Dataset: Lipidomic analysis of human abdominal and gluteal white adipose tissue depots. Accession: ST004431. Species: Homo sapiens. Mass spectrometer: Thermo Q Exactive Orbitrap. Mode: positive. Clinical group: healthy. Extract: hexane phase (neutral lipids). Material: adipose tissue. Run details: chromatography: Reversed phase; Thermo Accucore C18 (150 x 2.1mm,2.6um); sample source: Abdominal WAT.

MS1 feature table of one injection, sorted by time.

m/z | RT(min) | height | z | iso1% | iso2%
731.492 | 10.58 | 9.9e5 | - | - | -
685.487 | 10.58 | 5.2e5 | - | - | -
1075.713 | 10.58 | 4.7e5 | 1 | 60 | -
905.838 | 10.58 | 2.2e5 | - | - | -
668.621 | 10.58 | 2.0e5 | - | - | -
754.620 | 10.58 | 2.0e5 | - | - | -
368.884 | 10.58 | 1.8e5 | - | - | -
436.872 | 10.58 | 1.6e5 | - | - | -
280.236 | 10.58 | 1.0e5 | - | - | -
753.424 | 10.62 | 1.7e6 | 1 | 53 | -
752.539 | 10.62 | 1.2e6 | 1 | 55 | 17
721.508 | 10.62 | 8.8e5 | - | - | -
706.495 | 10.62 | 5.8e5 | 1 | 57 | -
821.411 | 10.62 | 5.1e5 | - | - | -
770.417 | 10.62 | 4.3e5 | - | - | -
563.468 | 10.62 | 3.4e5 | - | - | -
780.534 | 10.62 | 3.3e5 | 1 | 62 | -
648.428 | 10.62 | 3.1e5 | - | - | -
805.387 | 10.62 | 2.5e5 | - | - | -
552.305 | 10.62 | 2.5e5 | - | - | -
476.309 | 10.62 | 1.3e5 | - | - | -
432.333 | 10.62 | 1.1e5 | - | - | -
544.423 | 10.62 | 1.1e5 | - | - | -
362.291 | 10.62 | 9.8e4 | - | - | -
256.963 | 10.62 | 7.7e4 | - | - | -
663.409 | 10.67 | 1.7e6 | - | - | -
607.393 | 10.67 | 1.6e6 | - | - | -
680.433 | 10.67 | 1.0e6 | - | - | -
745.493 | 10.67 | 7.0e5 | 1 | 63 | -
680.559 | 10.67 | 5.0e5 | - | - | -
743.393 | 10.67 | 2.8e5 | - | - | -
792.606 | 10.67 | 2.7e5 | - | - | -
720.514 | 10.67 | 2.2e5 | - | - | -
709.580 | 10.67 | 1.9e5 | - | - | -
383.316 | 10.67 | 1.9e5 | - | - | -
268.200 | 10.67 | 9.8e4 | - | - | -
427.848 | 10.67 | 8.9e4 | - | - | -
267.232 | 10.67 | 8.6e4 | - | - | -
722.529 | 10.71 | 1.3e6 | - | - | -
835.525 | 10.71 | 4.9e5 | 1 | 53 | -
732.495 | 10.71 | 4.4e5 | - | - | -
708.447 | 10.71 | 3.4e5 | - | - | -
1045.652 | 10.71 | 3.1e5 | - | - | -
751.525 | 10.71 | 2.1e5 | - | - | -
750.522 | 10.71 | 2.0e5 | - | - | -
751.554 | 10.71 | 1.6e5 | - | - | -
283.227 | 10.71 | 1.5e5 | - | - | -
304.155 | 10.71 | 1.4e5 | - | - | -
564.500 | 10.75 | 6.5e5 | - | - | -
547.473 | 10.75 | 5.7e5 | 1 | 48 | -
722.503 | 10.75 | 3.4e5 | - | - | -
553.415 | 10.75 | 3.3e5 | - | - | -
615.959 | 10.80 | 2.1e5 | - | - | -
569.456 | 10.80 | 1.3e5 | - | - | -
490.376 | 10.80 | 1.1e5 | - | - | -
279.181 | 10.80 | 8.4e4 | - | - | -
656.585 | 10.80 | 8.2e4 | - | - | -
514.878 | 10.80 | 7.9e4 | - | - | -
582.511 | 10.85 | 1.5e6 | 1 | 42 | -
608.526 | 10.85 | 1.4e6 | 1 | 36 | -
587.466 | 10.85 | 9.5e5 | 1 | 42 | -
613.482 | 10.85 | 6.1e5 | - | - | -
614.484 | 10.85 | 4.3e5 | 1 | 31 | -
629.457 | 10.85 | 1.8e5 | - | - | -
603.440 | 10.85 | 1.8e5 | - | - | -
337.274 | 10.85 | 1.5e5 | - | - | -
478.845 | 10.85 | 1.2e5 | - | - | -
518.458 | 10.85 | 8.0e4 | - | - | -
445.369 | 10.85 | 7.8e4 | - | - | -
479.263 | 10.85 | 7.7e4 | - | - | -
301.294 | 10.85 | 7.3e4 | - | - | -
533.456 | 10.89 | 1.9e5 | - | - | -
516.392 | 10.89 | 1.2e5 | - | - | -
340.395 | 10.89 | 8.6e4 | - | - | -
270.280 | 10.89 | 7.5e4 | - | - | -
358.369 | 10.94 | 1.6e5 | - | - | -
385.874 | 10.94 | 1.0e5 | - | - | -
448.388 | 10.94 | 8.8e4 | - | - | -
786.603 | 10.94 | 8.7e4 | - | - | -
746.565 | 10.94 | 7.0e4 | - | - | -
289.274 | 10.94 | 6.8e4 | - | - | -
550.219 | 10.98 | 4.9e5 | 1 | 48 | -
330.337 | 10.98 | 9.2e4 | - | - | -
535.402 | 10.98 | 8.8e4 | - | - | -
579.428 | 10.98 | 7.8e4 | - | - | -
704.011 | 10.98 | 6.8e4 | - | - | -
369.429 | 11.02 | 1.2e5 | - | - | -
682.563 | 11.02 | 8.6e4 | - | - | -
284.871 | 11.02 | 7.8e4 | - | - | -
469.394 | 11.02 | 7.4e4 | - | - | -
634.542 | 11.07 | 1.4e6 | 1 | 40 | -
639.498 | 11.07 | 7.0e5 | 1 | 41 | -
603.461 | 11.07 | 3.2e5 | 1 | 44 | -
285.335 | 11.07 | 7.9e4 | - | - | -
598.506 | 11.12 | 6.5e5 | 1 | 36 | -
546.457 | 11.12 | 4.0e5 | - | - | -
540.395 | 11.12 | 2.0e5 | - | - | -
290.867 | 11.12 | 1.2e5 | - | - | -
760.586 | 11.12 | 9.6e4 | - | - | -
709.827 | 11.12 | 6.9e4 | - | - | -
553.392 | 11.16 | 1.4e5 | - | - | -
550.418 | 11.16 | 1.3e5 | - | - | -
656.550 | 11.16 | 1.0e5 | - | - | -
453.863 | 11.16 | 8.1e4 | - | - | -
334.876 | 11.16 | 7.8e4 | - | - | -
538.521 | 11.20 | 7.2e5 | 1 | 43 | -
560.503 | 11.20 | 5.5e5 | - | - | -
520.511 | 11.20 | 2.3e5 | - | - | -
734.571 | 11.20 | 1.0e5 | - | - | -
385.155 | 11.20 | 8.0e4 | - | - | -
557.414 | 11.20 | 7.6e4 | - | - | -
479.447 | 11.25 | 1.0e5 | - | - | -
372.067 | 11.25 | 6.2e4 | - | - | -
608.527 | 11.29 | 1.0e6 | 1 | 38 | -
624.522 | 11.29 | 8.6e5 | 1 | 37 | -
613.482 | 11.29 | 6.7e5 | - | - | -
629.478 | 11.29 | 5.3e5 | 1 | 42 | -
433.406 | 11.29 | 3.3e5 | - | - | -
358.855 | 11.29 | 9.9e4 | - | - | -
317.886 | 11.29 | 9.9e4 | - | - | -
765.645 | 11.29 | 8.3e4 | - | - | -
653.557 | 11.29 | 8.0e4 | - | - | -
486.380 | 11.29 | 7.9e4 | - | - | -
838.750 | 11.29 | 7.3e4 | - | - | -
456.142 | 11.29 | 7.2e4 | - | - | -
469.330 | 11.34 | 1.5e5 | - | - | -
575.467 | 11.34 | 1.3e5 | - | - | -
571.932 | 11.34 | 1.2e5 | - | - | -
396.908 | 11.34 | 7.3e4 | - | - | -
369.265 | 11.34 | 5.8e4 | - | - | -
710.594 | 11.38 | 1.5e5 | - | - | -
352.247 | 11.38 | 1.4e5 | - | - | -
324.218 | 11.38 | 1.4e5 | - | - | -
550.630 | 11.38 | 1.1e5 | - | - | -
375.845 | 11.38 | 6.4e4 | - | - | -
916.799 | 11.38 | 6.3e4 | - | - | -
349.061 | 11.43 | 8.0e4 | - | - | -
655.495 | 11.43 | 6.6e4 | - | - | -
659.985 | 11.47 | 1.3e5 | - | - | -
372.137 | 11.47 | 9.8e4 | - | - | -
299.222 | 11.47 | 8.2e4 | - | - | -
255.196 | 11.47 | 7.2e4 | - | - | -
686.558 | 11.51 | 2.1e5 | - | - | -
736.611 | 11.51 | 1.2e5 | - | - | -
527.906 | 11.51 | 9.4e4 | - | - | -
711.599 | 11.51 | 7.1e4 | - | - | -
682.365 | 11.51 | 6.8e4 | - | - | -
768.637 | 11.51 | 6.8e4 | - | - | -
596.528 | 11.56 | 2.4e5 | - | - | -
601.483 | 11.56 | 1.9e5 | - | - | -
363.294 | 11.56 | 6.6e4 | - | - | -
586.506 | 11.61 | 1.8e5 | - | - | -
848.274 | 11.65 | 9.3e5 | 1 | 79 | 61
612.524 | 11.65 | 7.8e4 | - | - | -
495.835 | 11.65 | 7.1e4 | - | - | -
317.116 | 11.69 | 9.3e4 | - | - | -
424.204 | 11.69 | 7.1e4 | - | - | -
650.537 | 11.74 | 2.0e5 | - | - | -
676.553 | 11.74 | 9.3e4 | - | - | -
362.291 | 11.74 | 8.1e4 | - | - | -
282.280 | 11.74 | 7.3e4 | - | - | -
454.867 | 11.74 | 7.0e4 | - | - | -
535.402 | 11.74 | 6.5e4 | - | - | -
582.595 | 11.79 | 1.7e6 | 1 | 38 | 7
575.492 | 11.79 | 4.1e5 | - | - | -
568.579 | 11.79 | 1.5e5 | - | - | -
504.861 | 11.79 | 8.1e4 | - | - | -
817.574 | 11.79 | 7.8e4 | - | - | -
306.243 | 11.79 | 5.6e4 | - | - | -
528.427 | 11.83 | 7.0e4 | - | - | -
563.823 | 11.83 | 6.4e4 | - | - | -
342.870 | 11.83 | 6.4e4 | - | - | -
507.139 | 11.87 | 9.9e4 | - | - | -
544.425 | 11.87 | 6.5e4 | - | - | -
660.558 | 11.92 | 1.2e6 | 1 | 46 | 11
665.513 | 11.92 | 7.1e5 | 1 | 44 | -
670.563 | 11.92 | 2.2e5 | 1 | 50 | -
675.517 | 11.92 | 1.4e5 | - | - | -
340.294 | 11.96 | 1.1e5 | - | - | -
714.592 | 11.96 | 1.0e5 | - | - | -
359.206 | 11.96 | 7.7e4 | - | - | -
634.542 | 12.01 | 8.9e5 | 1 | 43 | -
710.475 | 12.01 | 7.8e5 | 1 | 43 | -
631.472 | 12.01 | 7.5e5 | - | - | -
639.498 | 12.01 | 6.0e5 | - | - | -
676.529 | 12.01 | 1.8e5 | - | - | -
281.175 | 12.01 | 1.3e5 | - | - | -
682.365 | 12.01 | 8.5e4 | - | - | -
270.215 | 12.01 | 7.8e4 | - | - | -
768.707 | 12.01 | 7.6e4 | - | - | -
289.274 | 12.01 | 7.4e4 | - | - | -
818.725 | 12.01 | 7.4e4 | - | - | -
907.779 | 12.01 | 7.3e4 | - | - | -
457.273 | 12.01 | 7.0e4 | - | - | -
605.456 | 12.05 | 1.1e6 | 1 | 40 | -
612.558 | 12.05 | 7.3e5 | - | - | -
549.489 | 12.05 | 4.6e5 | 1 | 34 | -
633.490 | 12.05 | 4.0e5 | 1 | 38 | -
657.469 | 12.05 | 3.8e5 | - | - | -
311.258 | 12.05 | 3.1e5 | - | - | -
